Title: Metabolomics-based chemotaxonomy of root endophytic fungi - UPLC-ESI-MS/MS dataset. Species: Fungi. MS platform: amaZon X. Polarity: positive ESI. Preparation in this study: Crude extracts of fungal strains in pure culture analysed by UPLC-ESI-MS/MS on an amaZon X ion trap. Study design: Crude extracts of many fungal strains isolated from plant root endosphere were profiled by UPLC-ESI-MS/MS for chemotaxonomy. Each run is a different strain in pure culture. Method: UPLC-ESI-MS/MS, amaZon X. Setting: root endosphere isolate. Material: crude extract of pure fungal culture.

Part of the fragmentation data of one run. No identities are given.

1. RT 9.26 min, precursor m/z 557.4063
strong (>30%): 525.0430 526.0345 539.0231 539.9996
medium (5-30%): 287.0151 513.0823 526.9966 540.9996
weak (<5%): 510.1960 512.2034

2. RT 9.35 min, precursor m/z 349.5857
strong (>30%): 331.1790
medium (5-30%): 189.0740 332.1524 333.1950
weak (<5%): 229.0728 247.1133 330.6715

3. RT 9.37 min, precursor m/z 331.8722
strong (>30%): 189.0706 191.0860 312.2238
medium (5-30%): 113.1473 171.1891 201.0840 219.1444 231.1173 247.1237 313.2350

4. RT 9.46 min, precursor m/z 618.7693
strong (>30%): 232.1005 261.2358 600.2999 601.2116 602.2746
medium (5-30%): 214.0934 262.2198 388.2892 599.3096 603.2458

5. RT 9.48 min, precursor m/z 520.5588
strong (>30%): 184.0446 502.2840
medium (5-30%): 185.0605 503.3166 504.2153
weak (<5%): 459.0840 492.1065 501.2740

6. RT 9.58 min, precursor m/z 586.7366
strong (>30%): 473.2168 487.2259 541.3177 558.3223 559.3021
medium (5-30%): 445.3048 474.1993 488.2324 542.3207 568.2882

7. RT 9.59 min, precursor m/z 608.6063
strong (>30%): 580.3275 581.3051
medium (5-30%): 467.2354 468.2030 494.2399 495.2966 582.3483
weak (<5%): 523.2066 590.2663 591.2880

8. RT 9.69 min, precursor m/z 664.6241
strong (>30%): 646.3022 647.2443
medium (5-30%): 606.2595 648.2763
weak (<5%): 533.2125 549.2920 551.2201 607.2363 620.2809

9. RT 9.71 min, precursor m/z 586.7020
strong (>30%): 473.2257 487.2366 541.2616 558.3104 568.2314 569.2833
medium (5-30%): 474.1993 542.3200 567.1459 570.2791

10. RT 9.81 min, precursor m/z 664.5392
strong (>30%): 645.3680 646.3020 647.2948
medium (5-30%): 606.2113 607.3573 648.3293
weak (<5%): 533.2380 551.2925 552.2593 620.2755

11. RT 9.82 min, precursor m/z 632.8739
strong (>30%): 214.0827 232.1116 247.1204 275.2335 402.2485 613.2963 614.2860 615.2958 616.2788
medium (5-30%): 261.1728

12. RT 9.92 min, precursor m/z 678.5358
strong (>30%): 352.1320 565.2450 566.2446 660.2780
medium (5-30%): 336.1682 370.1729 449.2257 465.1886 547.2267 661.2621

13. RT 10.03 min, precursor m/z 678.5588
strong (>30%): 658.4438 660.3088 661.2629
medium (5-30%): 565.2610 567.2858 620.2707 641.3469 659.3846 662.3240
weak (<5%): 640.3533

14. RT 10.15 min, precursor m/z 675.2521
strong (>30%): 656.2690 657.3312 658.2984
medium (5-30%): 232.1754 638.2878 639.2995 655.4175 659.2599
weak (<5%): 214.1387 655.8951

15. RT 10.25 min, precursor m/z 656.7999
strong (>30%): 638.2566 639.2731
medium (5-30%): 426.2920 427.2048 556.2969 598.2386 599.2506 637.3995 640.3351 641.2363

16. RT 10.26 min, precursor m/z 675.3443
strong (>30%): 656.3340 657.3195 658.3377
medium (5-30%): 232.1028 426.3263 639.3001 640.2892 655.3164 659.3499 673.3699

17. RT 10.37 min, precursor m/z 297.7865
strong (>30%): 111.1201 241.0844 278.2623
medium (5-30%): 109.0845 125.0214 187.0539 235.2397 263.2093 290.8607

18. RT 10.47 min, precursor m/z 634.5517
strong (>30%): 336.1491 521.2515 549.2493
medium (5-30%): 308.1349 337.1482 421.2067 422.2149 449.2270 522.2267 550.2501

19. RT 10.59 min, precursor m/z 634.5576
strong (>30%): 308.1205 336.1727 521.2369 549.2156
medium (5-30%): 337.1221 421.2079 449.2216 522.2516 523.1812 550.3284

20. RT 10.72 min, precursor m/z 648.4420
strong (>30%): 336.1786 435.2485 463.2246 535.2585 549.2782
medium (5-30%): 322.1312 449.2472 464.2111 536.2845 550.2247

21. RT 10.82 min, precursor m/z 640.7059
strong (>30%): 196.1305 214.0972 527.2144
medium (5-30%): 197.1197 427.2729 528.2364 612.3058
weak (<5%): 215.1928 428.2890 611.9614

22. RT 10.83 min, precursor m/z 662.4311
strong (>30%): 336.1672 549.2654 550.2368
medium (5-30%): 218.0723 337.1394 354.1913 449.2300 450.1943
weak (<5%): 551.2918 643.2692

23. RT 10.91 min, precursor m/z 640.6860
strong (>30%): 196.1248 214.1229 527.2653
medium (5-30%): 197.1777 215.1376 427.2816 528.2168 612.3062
weak (<5%): 428.2410 613.2789

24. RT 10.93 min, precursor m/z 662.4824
strong (>30%): 336.1799 549.2674 550.2644
medium (5-30%): 218.1172 337.1479 354.1705 449.2294 551.2289
weak (<5%): 450.2485

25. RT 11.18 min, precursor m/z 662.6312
strong (>30%): 336.1510 549.2419
medium (5-30%): 218.1658 337.1438 354.1791 449.2064 450.2568 550.2522 551.2565
weak (<5%): 236.1738

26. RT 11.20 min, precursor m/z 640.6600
strong (>30%): 196.1270 214.1308 527.2408
medium (5-30%): 197.1296 427.2871 528.2130 612.2757
weak (<5%): 186.1940 215.0876 428.2637

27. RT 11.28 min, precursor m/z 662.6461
strong (>30%): 336.1620 549.2655 550.2466
medium (5-30%): 218.1292 337.1705 354.1665 449.2730 450.2026 551.2684
weak (<5%): 236.1380

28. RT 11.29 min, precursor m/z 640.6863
strong (>30%): 196.1254 214.1318 527.2955
medium (5-30%): 197.1303 427.2358 428.2135 445.1524 528.2642 612.2723
weak (<5%): 613.2257

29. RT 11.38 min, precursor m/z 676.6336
strong (>30%): 336.1718 350.1539 549.2597 563.2388 564.2305
medium (5-30%): 337.1125 449.2419 463.2300 464.1681 550.2394

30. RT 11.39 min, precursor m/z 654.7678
strong (>30%): 196.1337 210.1171 214.1122 541.2528
medium (5-30%): 197.1424 211.1415 228.1288 427.2009 441.2439 527.2102

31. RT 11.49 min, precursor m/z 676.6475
strong (>30%): 336.1707 350.1735 549.2414 563.2794 564.2629
medium (5-30%): 337.1813 351.1257 449.2254 463.2209 550.2400

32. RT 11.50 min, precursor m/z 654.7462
strong (>30%): 196.1423 210.1633 214.1007 228.1534
medium (5-30%): 211.1417 427.2397 441.2612 527.2458 541.2563 626.3091

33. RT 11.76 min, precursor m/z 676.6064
strong (>30%): 336.1732 350.1518 549.2438 563.2715 564.2816
medium (5-30%): 337.1673 449.2407 463.2364 550.2318 565.2566

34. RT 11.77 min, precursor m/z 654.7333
strong (>30%): 196.1412 210.1734 214.1542 228.1170 441.2047 541.2811
medium (5-30%): 427.2382 527.2555 542.3262 626.2768

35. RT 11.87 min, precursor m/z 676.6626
strong (>30%): 336.1491 549.2642 563.2437 564.2378
medium (5-30%): 337.1543 350.1552 449.2429 463.2728 464.2409 550.2439

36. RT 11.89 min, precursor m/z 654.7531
strong (>30%): 196.1077 210.1495 214.1268 441.2884 541.2629
medium (5-30%): 211.1198 228.1730 527.2953 542.3014 626.3076

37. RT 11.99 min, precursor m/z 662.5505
strong (>30%): 336.1464 549.2645 550.2545
medium (5-30%): 218.1262 337.1638 354.1997 449.2253 450.2387 654.3250 655.3632

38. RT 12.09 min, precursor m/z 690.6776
strong (>30%): 336.1740 350.1683 563.2731 564.2611 577.2941
medium (5-30%): 232.0907 351.1486 463.2494 477.2635 578.2385

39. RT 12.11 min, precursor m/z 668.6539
strong (>30%): 210.1421
medium (5-30%): 196.0989 211.1794 214.1411 228.1301 441.2834 541.2765 542.3188 555.2805 640.3287

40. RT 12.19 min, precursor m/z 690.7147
strong (>30%): 336.1465 350.1710 563.2719 564.2864 577.2892
medium (5-30%): 351.1860 368.2306 463.2813 477.2734 578.2939

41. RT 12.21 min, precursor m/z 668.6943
strong (>30%): 210.1352 228.1326
medium (5-30%): 196.1516 211.1357 214.1167 441.1823 541.2439 542.2844 555.2484 640.3727

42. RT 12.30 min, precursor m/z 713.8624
strong (>30%): 668.3757 669.3737 696.3324
medium (5-30%): 210.1837 228.1419 640.3444 641.3584 694.3826 697.3365
weak (<5%): 670.2963

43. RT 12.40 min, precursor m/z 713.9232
strong (>30%): 668.3578
medium (5-30%): 210.1810 640.3701 669.3057 670.2625 696.3776
weak (<5%): 228.1557 541.2992 641.2540 697.4312

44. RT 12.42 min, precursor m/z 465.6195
strong (>30%): 421.1414 446.3500 447.2643 448.4195
medium (5-30%): 296.1157 316.2406 421.3293 422.2745 431.3657 449.1831

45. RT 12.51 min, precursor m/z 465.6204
strong (>30%): 447.2405 448.2302
medium (5-30%): 355.1681 356.1709 421.2661 446.2241 449.2274
weak (<5%): 277.0750 283.0340 296.3030

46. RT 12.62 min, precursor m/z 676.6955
strong (>30%): 448.2960 476.2664 562.2989 590.2930
medium (5-30%): 362.2088 477.2383 544.2616 563.2877 577.2698 591.2570

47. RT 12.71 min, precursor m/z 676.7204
strong (>30%): 448.3180 476.2859 562.3066 563.3042 590.2830
medium (5-30%): 477.2640 544.2709 577.2855 591.2717 648.3522

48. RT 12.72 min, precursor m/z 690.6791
strong (>30%): 336.1487 350.1663 417.2629 463.2283 563.2327 564.2673 577.2856 578.2632
medium (5-30%): 576.3832 671.4918

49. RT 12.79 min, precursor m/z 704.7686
strong (>30%): 350.1871 577.2627 578.2482
medium (5-30%): 232.1385 351.1666 364.2137 477.3131 478.2756 579.2510 591.2665

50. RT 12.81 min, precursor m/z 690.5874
strong (>30%): 462.3000 576.3036 577.2928
medium (5-30%): 350.1918 363.2179 463.3268 477.2909 563.2791 591.2833 592.2814

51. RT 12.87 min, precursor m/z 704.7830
strong (>30%): 350.1717 577.3027 578.2655
medium (5-30%): 351.1907 364.1856 368.1937 477.2826 579.2843 590.2970 591.2808

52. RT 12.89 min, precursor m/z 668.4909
strong (>30%): 445.2711
medium (5-30%): 224.1713 446.2293
weak (<5%): 346.2269 470.2370

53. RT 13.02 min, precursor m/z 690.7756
strong (>30%): 462.3076 576.3271 577.3160
medium (5-30%): 363.1669 463.2734 477.2637 591.2952 592.3308 662.3474
weak (<5%): 478.2400

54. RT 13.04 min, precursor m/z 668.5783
strong (>30%): 445.2361
medium (5-30%): 224.1417 446.2466
weak (<5%): 346.1640 470.2262

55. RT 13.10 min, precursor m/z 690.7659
strong (>30%): 462.3030 576.3083 577.2876
medium (5-30%): 363.2485 463.3144 477.2662 578.3133 591.2729 592.3293
weak (<5%): 662.3787

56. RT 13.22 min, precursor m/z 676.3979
strong (>30%): 448.2512 562.2965 563.2605
medium (5-30%): 336.1672 350.1925 449.2654 463.2879 477.2164 549.2717 591.2504

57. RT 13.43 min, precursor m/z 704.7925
strong (>30%): 476.2771 590.3121 591.3049
medium (5-30%): 363.1961 477.2709 592.3287 605.2185
weak (<5%): 491.2203 492.2071 676.3835

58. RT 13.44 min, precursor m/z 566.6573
strong (>30%): 341.3428 387.2514 388.2289
medium (5-30%): 342.2907 385.7690 387.7386 388.7360 389.2042 415.2697 507.2071

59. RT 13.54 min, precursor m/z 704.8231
strong (>30%): 476.2792 590.3095 591.3027
medium (5-30%): 363.2071 458.2666 477.2767 478.3399 577.2405 592.3259 605.2424

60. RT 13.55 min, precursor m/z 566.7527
strong (>30%): 341.3184 387.2477 387.7352 388.2503
medium (5-30%): 342.3107 385.7578 388.7134 415.2291 507.2296
weak (<5%): 389.2782

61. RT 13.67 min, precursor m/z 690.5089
strong (>30%): 462.2845 576.3103 577.2600
medium (5-30%): 350.1452 463.2568 477.2950 563.2733 578.2584 591.2933 592.3148

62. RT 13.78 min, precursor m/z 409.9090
strong (>30%): 284.1508 285.1391
medium (5-30%): 269.1229 283.1292 286.1629 325.1899
weak (<5%): 172.1698 211.1403 339.1813 393.3577

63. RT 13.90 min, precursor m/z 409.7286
strong (>30%): 285.1616 339.1867
medium (5-30%): 189.1221 269.1478 283.1551 284.1970 286.1429 307.1295 340.3258 391.2577

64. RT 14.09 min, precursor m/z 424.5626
strong (>30%): 406.3665
medium (5-30%): 350.3989 360.3855 396.4145 407.3357
weak (<5%): 338.4108 351.3739 378.3757 388.3695 408.4162

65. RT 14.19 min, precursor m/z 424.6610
strong (>30%): 406.3590
medium (5-30%): 296.3109 350.3538 388.3312 396.4315 407.4005
weak (<5%): 351.2866 360.2787 397.3922 408.3511

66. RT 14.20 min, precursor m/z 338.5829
strong (>30%): 303.3149 321.2967
medium (5-30%): 109.1350 135.1781 149.1477 177.1744 205.1285 282.2642 304.3016 322.3191

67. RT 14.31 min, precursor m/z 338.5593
strong (>30%): 303.2646 321.2933
medium (5-30%): 149.1210 163.2057 177.1951 191.1611 205.0806 219.2325 304.3086 322.2702

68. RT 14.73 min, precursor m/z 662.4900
strong (>30%): 336.1429 449.2188 549.2808 550.2544
medium (5-30%): 218.1070 337.1565 354.1446 551.2432 607.2987
weak (<5%): 450.2262

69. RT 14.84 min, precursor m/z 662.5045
strong (>30%): 336.1611 549.2458
medium (5-30%): 218.0607 337.1506 354.1952 449.2197 450.2509 550.2485 551.2627 607.3375

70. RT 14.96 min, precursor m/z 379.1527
strong (>30%): 153.0391 157.1335 159.1253 171.1499 197.1279 253.1398 267.1644 281.2078 295.2370 323.2682

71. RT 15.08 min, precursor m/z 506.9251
strong (>30%): 268.2950
medium (5-30%): 256.2674 269.2483
weak (<5%): 257.2558 450.4377

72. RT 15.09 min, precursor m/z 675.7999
strong (>30%): 336.1645 389.1487 541.1974 549.1964 563.2601
medium (5-30%): 350.1039 419.2249 463.2635 542.3506 564.3300

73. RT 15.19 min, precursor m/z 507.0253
strong (>30%): 268.2847
medium (5-30%): 256.2566 269.2889
weak (<5%): 270.2654 338.2779 504.5045

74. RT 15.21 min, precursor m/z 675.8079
strong (>30%): 336.1695 350.1834 549.2849 563.2469 564.2653
medium (5-30%): 337.1741 449.1994 463.2566 606.3057 673.4898

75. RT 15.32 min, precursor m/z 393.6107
strong (>30%): 268.1408
medium (5-30%): 199.0757 211.0927 251.1355 267.1373 269.1374 270.1624 335.2597 336.2051 375.2809

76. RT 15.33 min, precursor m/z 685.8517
strong (>30%): 640.3303
medium (5-30%): 196.0329 309.0217 399.1780 414.0533 455.5533 552.2338 641.1307 641.4835 653.2116

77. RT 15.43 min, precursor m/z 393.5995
strong (>30%): 268.1496 269.1354
medium (5-30%): 199.1449 211.1123 251.1549 267.1724 270.1953 309.1986 335.2534 375.3002

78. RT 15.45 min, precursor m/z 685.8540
strong (>30%): 640.2429
medium (5-30%): 196.0723 214.0331 515.2522 612.2780 641.0916 641.3141 642.3046 668.3883 684.2957

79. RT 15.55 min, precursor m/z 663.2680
strong (>30%): 336.1696 549.2763 550.2775 551.2981 607.2938
medium (5-30%): 337.1493 449.2638 495.2263 552.2887 608.3060

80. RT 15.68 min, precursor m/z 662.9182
strong (>30%): 336.1607 549.2692 550.2576 607.3307
medium (5-30%): 337.1512 449.2841 450.2842 551.2530 552.2443 608.3307

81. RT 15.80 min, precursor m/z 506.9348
strong (>30%): 256.2223 268.3242
medium (5-30%): 257.3002 266.2800 269.2409 316.1857 333.2826 334.1452 338.3561 395.4601

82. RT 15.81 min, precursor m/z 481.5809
strong (>30%): 355.1959
medium (5-30%): 325.1770 356.1945 462.4495
weak (<5%): 326.2066 341.1453 357.1673 453.2083 464.3904 465.1654

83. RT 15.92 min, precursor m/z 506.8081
strong (>30%): 256.2454 268.2791
medium (5-30%): 257.2498 266.2966 269.2529 338.2948 352.2976 436.4634
weak (<5%): 324.2740 396.3804

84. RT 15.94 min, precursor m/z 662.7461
strong (>30%): 336.1488 549.2666 550.2841
medium (5-30%): 218.0903 337.1444 354.1428 449.2230 450.2610 551.2880 607.3172

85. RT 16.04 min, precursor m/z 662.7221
strong (>30%): 336.1691 549.2845
medium (5-30%): 218.1212 337.1636 354.1288 449.2400 450.2511 550.2339 551.3153 607.3018

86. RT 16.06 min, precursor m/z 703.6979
strong (>30%): 389.1507 419.1668 569.3398 570.3300
medium (5-30%): 285.1141 390.1217 661.0507 685.4140 686.4416 687.4318

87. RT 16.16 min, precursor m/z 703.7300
strong (>30%): 389.1588 419.0799 569.3569 570.3015 577.3504 656.2121 658.2210 661.1018 685.1912 701.4179

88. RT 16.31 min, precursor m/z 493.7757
strong (>30%): 381.2229
medium (5-30%): 269.0789 382.2008 420.3620
weak (<5%): 243.0773 256.2635 383.3126 421.2988

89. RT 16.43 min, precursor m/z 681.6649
strong (>30%): 251.0956 543.3036 544.3762 545.3322 546.2723 561.3344 562.2848 663.2319 664.2971
medium (5-30%): 393.2734

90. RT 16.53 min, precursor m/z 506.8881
strong (>30%): 256.2744 268.2714
medium (5-30%): 257.2433 338.3335 352.3217 368.4059
weak (<5%): 266.3071 339.3668 380.4645 394.4467

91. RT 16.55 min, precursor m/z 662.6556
strong (>30%): 336.1533 549.2383 550.2517
medium (5-30%): 218.1375 337.1752 354.1268 449.2335 450.2798 551.2647 607.3256

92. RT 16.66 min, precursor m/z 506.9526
strong (>30%): 256.2708 268.3018
medium (5-30%): 257.2332 269.2885 270.3167 298.2316 338.3099 340.3683 354.3166 505.2941

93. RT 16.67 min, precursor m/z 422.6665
strong (>30%): 336.2722
medium (5-30%): 134.1328 148.1407 322.2639 337.2865 350.2957 351.2123
weak (<5%): 296.1693 338.2992 364.3100

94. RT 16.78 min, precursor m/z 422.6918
strong (>30%): 336.2520
medium (5-30%): 134.1175 148.1801 322.2343 337.2423 338.2329 350.2581 351.2533
weak (<5%): 296.2590 364.2316

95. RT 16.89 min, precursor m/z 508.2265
strong (>30%): 256.2377
medium (5-30%): 257.2747 268.3025 270.3233 340.3459 354.3123 506.5486
weak (<5%): 269.2729 326.3259 355.4011

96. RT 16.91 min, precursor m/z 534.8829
strong (>30%): 296.3411
medium (5-30%): 268.3009 297.3473
weak (<5%): 212.1830 256.2642 269.2015 422.4447 465.5310

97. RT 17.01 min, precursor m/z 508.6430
strong (>30%): 256.2532
medium (5-30%): 257.2828 270.2727 340.3024 354.3633 506.5422
weak (<5%): 268.2470 326.3537 341.3309 506.3343

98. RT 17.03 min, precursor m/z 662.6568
strong (>30%): 336.1279 549.2408 550.2174
medium (5-30%): 218.1418 337.1368 354.1331 449.2305 450.2039 551.2657 607.3003

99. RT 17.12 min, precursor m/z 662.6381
strong (>30%): 336.1474 549.2524
medium (5-30%): 218.1708 337.1240 354.1176 449.2585 450.2274 550.2223 551.2568 607.3423

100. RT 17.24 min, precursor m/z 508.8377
strong (>30%): 256.2441
medium (5-30%): 257.2845 270.2965 326.3636 340.3405 341.3551 354.3879 368.3644 396.4173
weak (<5%): 298.2019

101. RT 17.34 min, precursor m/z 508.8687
strong (>30%): 256.2936
medium (5-30%): 257.2812 268.2950 326.3759 340.3474 354.3727
weak (<5%): 298.3255 341.3806 424.5122 506.5194

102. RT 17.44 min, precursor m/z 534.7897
strong (>30%): 268.3098 296.3044
medium (5-30%): 269.2480 297.3029
weak (<5%): 284.2932 422.4335 436.4517 464.5160 512.3589 517.2716

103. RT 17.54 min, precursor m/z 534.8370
strong (>30%): 268.2842 296.3523
medium (5-30%): 269.2835 297.3111
weak (<5%): 409.4808 436.4418 464.5423 478.4257 514.2557 518.3646

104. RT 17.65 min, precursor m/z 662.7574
strong (>30%): 336.1450 549.2709 550.2450
medium (5-30%): 218.1021 337.1611 449.2627 450.2958 551.1974 552.2357 607.2740

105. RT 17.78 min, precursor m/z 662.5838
strong (>30%): 336.1874 549.2404 550.2725
medium (5-30%): 218.1256 337.1630 354.1334 449.2224 450.2536 551.2793 607.3270

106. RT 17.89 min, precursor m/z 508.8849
strong (>30%): 256.2414
medium (5-30%): 257.2700 270.2979 340.3177 341.3585 354.3716 368.3760
weak (<5%): 298.2729 326.2909 355.4395

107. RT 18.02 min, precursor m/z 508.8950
strong (>30%): 256.2465
medium (5-30%): 257.2654 268.3142 270.3180 340.3168 354.4200 368.3864
weak (<5%): 284.2730 312.2983 341.3148

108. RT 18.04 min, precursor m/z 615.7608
strong (>30%): 597.4421
medium (5-30%): 335.2490 415.2933 505.3948 516.6256 523.3923 541.4363 559.3575 598.3993 599.4517

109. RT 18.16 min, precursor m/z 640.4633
strong (>30%): 196.1405 214.0840
medium (5-30%): 427.2599 527.2454 528.2742 542.6956 592.6231 593.7139 594.7480 612.1741

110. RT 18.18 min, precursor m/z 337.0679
strong (>30%): 143.0626 189.0232 205.0914 249.0383 267.0519
medium (5-30%): 221.0710 231.0723 235.9719 236.8641 265.9927

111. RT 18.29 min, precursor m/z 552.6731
strong (>30%): 361.8887
medium (5-30%): 362.8593 490.6913 491.2353 491.5728 491.9193 492.2266 492.5679 493.2282 523.3605

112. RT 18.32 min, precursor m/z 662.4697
strong (>30%): 336.1504 549.2586 551.2765 607.3053
medium (5-30%): 218.0518 337.1475 449.2902 495.2113 550.2382 647.4515

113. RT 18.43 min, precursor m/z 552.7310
strong (>30%): 361.8831
medium (5-30%): 359.9305 362.8948 471.6781 490.7311 491.4823 494.0930 523.1464 523.6620 524.0811

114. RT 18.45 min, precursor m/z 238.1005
strong (>30%): 206.0391
medium (5-30%): 207.0103 217.9671 235.9469
weak (<5%): 118.0265 191.0427 192.1230 216.9235 218.9151 219.2200

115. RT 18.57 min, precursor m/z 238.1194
strong (>30%): 206.0611
medium (5-30%): 207.0659 217.9319 235.9048
weak (<5%): 192.0267 207.9645 213.8821 218.8503 219.8493 220.9533

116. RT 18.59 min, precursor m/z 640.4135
strong (>30%): 196.0948 214.1238 427.2176 593.7021
medium (5-30%): 527.1672 528.1871 542.6599 594.7399 595.5275 612.2916

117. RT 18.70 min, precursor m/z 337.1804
strong (>30%): 143.0743 189.0500 205.0956 231.0664 249.0389 267.0690
medium (5-30%): 206.0688 221.1175 268.1514 293.8177

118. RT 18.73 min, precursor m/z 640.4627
strong (>30%): 196.1557 214.1180 427.2581 527.2496 593.7073 594.7219
medium (5-30%): 542.7203 592.7133 612.2401 628.6627
